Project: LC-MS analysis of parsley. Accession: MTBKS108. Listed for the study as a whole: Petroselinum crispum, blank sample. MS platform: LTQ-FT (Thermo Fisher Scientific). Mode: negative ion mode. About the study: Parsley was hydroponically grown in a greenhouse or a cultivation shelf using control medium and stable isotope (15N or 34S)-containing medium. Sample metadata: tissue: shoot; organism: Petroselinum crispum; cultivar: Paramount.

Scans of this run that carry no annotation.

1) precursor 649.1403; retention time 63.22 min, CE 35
(399.412,4)
(409.298,3)
(444.058,3)
(485.080,2)
(500.943,2)
(536.440,2)
(546.026,3)
(604.641,4)
(605.276,100)
(611.476,2)
(613.545,2)
(617.256,3)
(630.489,8)
(631.111,10)

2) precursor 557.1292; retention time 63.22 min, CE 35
(513.246,100)

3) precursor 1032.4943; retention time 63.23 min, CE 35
(306.150,100)
(307.152,27)
(374.203,10)
(546.588,5)
(698.655,5)
(760.376,6)
(904.285,8)
(970.724,21)
(971.507,31)
(979.276,6)
(996.495,7)
(997.395,10)
(1014.619,27)
(1015.492,62)

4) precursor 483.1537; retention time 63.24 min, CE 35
(397.246,7)
(439.333,100)

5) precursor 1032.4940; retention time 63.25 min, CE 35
(306.127,89)
(639.277,8)
(697.309,5)
(723.557,11)
(903.519,11)
(921.468,5)
(952.640,4)
(970.437,50)
(978.724,3)
(988.920,6)
(996.461,23)
(997.117,3)
(1013.719,8)
(1014.560,100)

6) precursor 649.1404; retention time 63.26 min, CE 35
(403.015,2)
(478.584,3)
(547.263,2)
(580.695,2)
(587.536,2)
(603.155,2)
(605.259,100)
(616.686,5)
(630.288,4)
(630.898,4)
(631.516,5)

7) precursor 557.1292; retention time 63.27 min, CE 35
(349.297,2)
(471.083,2)
(513.180,100)

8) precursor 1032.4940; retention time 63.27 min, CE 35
(288.165,9)
(306.120,96)
(307.141,46)
(485.211,27)
(904.264,15)
(953.223,12)
(970.649,23)
(971.513,67)
(978.636,10)
(988.785,11)
(997.522,23)
(1006.786,14)
(1014.381,32)
(1015.526,100)

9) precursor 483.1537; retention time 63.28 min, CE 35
(397.336,6)
(439.253,100)

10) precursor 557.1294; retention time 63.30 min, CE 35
(513.227,100)

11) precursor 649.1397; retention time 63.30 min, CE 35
(454.171,2)
(511.259,2)
(561.738,3)
(564.550,2)
(605.233,100)
(605.883,2)
(613.405,3)
(630.365,5)
(631.211,2)

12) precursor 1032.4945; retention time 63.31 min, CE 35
(306.066,100)
(348.297,4)
(374.211,9)
(469.209,5)
(639.330,9)
(697.535,6)
(759.028,4)
(810.609,4)
(846.333,5)
(952.329,9)
(970.438,52)
(978.460,12)
(996.423,38)
(1014.281,84)

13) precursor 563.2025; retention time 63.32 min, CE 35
(269.092,15)
(339.147,100)
(431.241,2)

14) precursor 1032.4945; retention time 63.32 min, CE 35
(306.093,91)
(307.301,16)
(698.571,9)
(759.144,8)
(760.215,15)
(797.433,10)
(952.843,12)
(970.628,25)
(971.709,48)
(988.916,22)
(989.611,8)
(997.689,31)
(1015.459,100)
(1016.858,10)

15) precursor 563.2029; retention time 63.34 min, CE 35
(269.124,12)
(339.147,100)
(431.196,2)

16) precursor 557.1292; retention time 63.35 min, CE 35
(471.175,5)
(513.194,100)

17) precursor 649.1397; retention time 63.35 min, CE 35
(464.366,2)
(545.812,4)
(552.460,3)
(555.503,3)
(563.518,5)
(568.297,3)
(602.477,4)
(605.296,100)
(611.133,3)
(617.516,4)
(627.202,3)
(629.685,4)
(630.498,3)
(631.363,7)

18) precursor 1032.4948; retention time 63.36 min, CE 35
(287.959,5)
(306.143,47)
(374.365,20)
(639.069,23)
(697.122,5)
(841.382,6)
(846.495,25)
(867.598,5)
(901.531,8)
(903.441,21)
(970.468,40)
(978.614,9)
(996.512,13)
(1014.402,100)

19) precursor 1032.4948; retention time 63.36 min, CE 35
(306.172,43)
(307.092,21)
(487.217,8)
(689.761,16)
(719.368,15)
(721.177,34)
(849.345,7)
(883.398,8)
(904.427,38)
(971.510,89)
(988.606,9)
(997.212,100)
(1014.104,7)
(1015.445,98)

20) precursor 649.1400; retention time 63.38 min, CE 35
(573.578,3)
(602.847,6)
(604.684,3)
(605.304,100)
(613.429,3)
(630.425,3)
(631.413,8)

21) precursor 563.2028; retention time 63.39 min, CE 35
(269.172,15)
(339.155,100)
(431.197,3)

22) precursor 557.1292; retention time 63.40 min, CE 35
(471.211,4)
(513.197,100)

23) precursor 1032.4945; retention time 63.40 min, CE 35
(288.299,7)
(306.147,78)
(697.667,11)
(741.179,7)
(752.879,5)
(759.523,22)
(792.613,6)
(903.368,28)
(952.547,19)
(970.495,59)
(971.604,5)
(996.567,32)
(1003.649,5)
(1014.355,100)

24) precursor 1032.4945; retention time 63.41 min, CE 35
(306.093,96)
(307.353,8)
(724.819,14)
(852.893,12)
(867.632,9)
(868.590,8)
(940.292,9)
(952.132,8)
(971.722,48)
(979.314,8)
(986.770,10)
(997.684,32)
(1014.474,21)
(1015.482,100)

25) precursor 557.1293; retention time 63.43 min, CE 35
(513.212,100)

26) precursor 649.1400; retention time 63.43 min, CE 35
(399.284,2)
(431.159,2)
(555.998,3)
(563.397,2)
(564.350,3)
(603.034,6)
(605.187,100)
(611.404,2)
(613.649,3)
(631.336,4)

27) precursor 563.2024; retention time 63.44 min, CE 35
(269.069,16)
(339.137,100)
(431.144,3)

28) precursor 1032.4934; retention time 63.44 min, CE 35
(306.166,71)
(355.911,8)
(522.486,18)
(585.237,9)
(635.030,16)
(701.480,7)
(841.832,6)
(867.549,6)
(903.503,16)
(952.208,24)
(970.330,33)
(978.266,12)
(995.968,7)
(1014.374,100)

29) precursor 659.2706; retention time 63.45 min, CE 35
(244.133,7)
(259.184,3)
(260.930,7)
(305.165,3)
(359.243,2)
(451.182,5)
(536.275,3)
(565.550,5)
(582.223,3)
(583.292,100)
(587.352,3)
(615.443,5)
(627.343,67)
(641.326,6)

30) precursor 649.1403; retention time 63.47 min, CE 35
(536.532,3)
(563.330,2)
(586.503,3)
(605.353,100)
(613.165,3)
(630.812,5)
